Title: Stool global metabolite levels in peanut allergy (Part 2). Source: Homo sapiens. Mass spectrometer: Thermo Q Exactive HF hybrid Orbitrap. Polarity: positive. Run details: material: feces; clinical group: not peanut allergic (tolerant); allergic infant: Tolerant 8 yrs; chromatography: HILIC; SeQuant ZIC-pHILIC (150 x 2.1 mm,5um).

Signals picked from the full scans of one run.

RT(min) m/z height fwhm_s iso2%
17.52 177.0873 2.2e5 19 -
17.52 213.0989 1.4e5 26 -
17.54 117.0744 1.5e5 23 -
17.61 70.0659 2.3e5 18 -
17.61 357.2226 2.0e5 22 -
17.61 177.0614 1.3e5 20 -
17.65 357.2256 2.3e5 19 -
17.71 213.1238 1.6e5 10 -
17.71 213.0988 1.5e5 14 -
17.89 137.9843 1.7e5 53 -
17.89 147.1131 1.6e5 25 -
18.04 100.0762 6.8e5 66 -
18.04 289.1517 1.8e5 12 -
18.06 234.0778 1.9e5 29 -
18.08 273.1450 2.7e5 18 -
18.08 213.0988 1.6e5 34 -
18.10 273.1436 2.6e5 17 -
18.10 137.9842 2.2e5 5 -
18.10 169.0975 1.9e5 34 -
18.15 117.1027 4.4e5 19 -
18.17 236.1846 1.4e5 66 -
18.19 130.0866 6.9e5 23 -
18.19 132.1022 6.1e5 250 -
18.19 314.1710 3.5e5 17 -
18.19 138.0917 2.0e5 15 -
18.28 333.1650 2.6e5 34 -
18.28 144.1023 1.8e5 27 -
18.28 363.1742 1.7e5 26 -
18.30 314.1720 1.8e5 10 -
18.30 363.1775 1.2e5 21 -
18.36 229.1187 3.5e5 22 -
18.36 333.1665 2.6e5 21 -
18.38 189.1349 7.1e5 25 -
18.38 213.0986 2.0e5 17 -
18.38 234.0775 1.8e5 18 -
18.38 180.0448 1.8e5 76 -
18.40 168.9463 3.6e5 69 -
18.40 236.1839 1.6e5 19 -
18.40 202.9220 1.4e5 35 -
18.47 199.1080 6.9e5 20 -
18.47 259.1298 1.2e5 26 -
18.52 81.0535 2.4e5 105 -
18.60 246.1813 1.8e5 14 -
18.60 202.9218 1.4e5 17 -
18.60 229.1184 1.2e5 18 -
18.62 137.9842 2.1e5 54 -
18.62 304.1569 1.5e5 18 -
18.62 213.0989 1.3e5 12 -
18.75 162.1128 2.4e5 26 -
18.82 76.0764 2.9e5 34 -
18.86 95.0610 3.1e5 33 -
18.86 175.1193 2.1e5 25 -
18.88 73.0849 2.2e5 30 -
18.92 97.9919 3.4e5 121 -
18.92 202.9219 1.2e5 14 -
18.92 260.1726 1.2e5 23 -
18.95 260.1705 1.4e5 25 -
19.01 252.1351 1.7e5 16 -
19.03 146.9809 2.1e5 29 -
19.05 236.1831 1.9e5 119 -
19.05 434.2150 1.4e5 22 -
19.05 231.0700 1.3e5 46 -
19.08 123.0557 2.5e5 22 -
19.08 434.2113 1.8e5 22 -
19.08 204.1347 1.7e5 27 -
19.08 147.1443 1.5e5 9 -
19.10 234.0768 3.1e5 13 -
19.12 214.0911 1.5e5 11 -
19.12 204.1334 1.2e5 13 -
19.19 147.1447 3.9e5 10 -
19.21 167.0818 5.4e5 25 -
19.21 213.0981 2.9e5 18 -
19.21 131.1183 1.9e5 6 -
19.23 147.0805 5.4e5 14 -
19.23 214.0907 1.7e5 12 -
19.23 171.1242 1.4e5 25 -
19.23 170.0984 1.4e5 13 -
19.27 147.1456 5.5e5 10 -
19.27 358.1991 5.1e5 29 -
19.27 146.6894 1.1e5 14 -
19.29 95.0610 1.3e5 55 -
19.31 293.2188 5.3e5 16 -
19.31 129.1025 4.7e5 20 -
19.31 315.1985 2.1e5 17 -
19.31 123.0557 1.9e5 12 -
19.31 359.1651 1.4e5 22 -
19.31 337.1802 1.3e5 20 -
19.33 293.2170 5.1e5 15 -
19.33 358.2011 4.7e5 17 -
19.33 315.2015 1.6e5 17 -
19.33 204.1345 1.5e5 11 -
19.33 180.0446 1.3e5 22 -
19.33 137.1036 1.2e5 16 -
19.35 148.1101 6.0e5 20 -
19.35 147.0816 4.0e5 12 -
19.35 98.0607 1.3e5 19 -
19.37 349.1615 2.9e5 19 -
19.37 131.1182 2.0e5 15 -
19.37 359.1621 1.5e5 26 -
19.37 320.1516 1.5e5 22 -
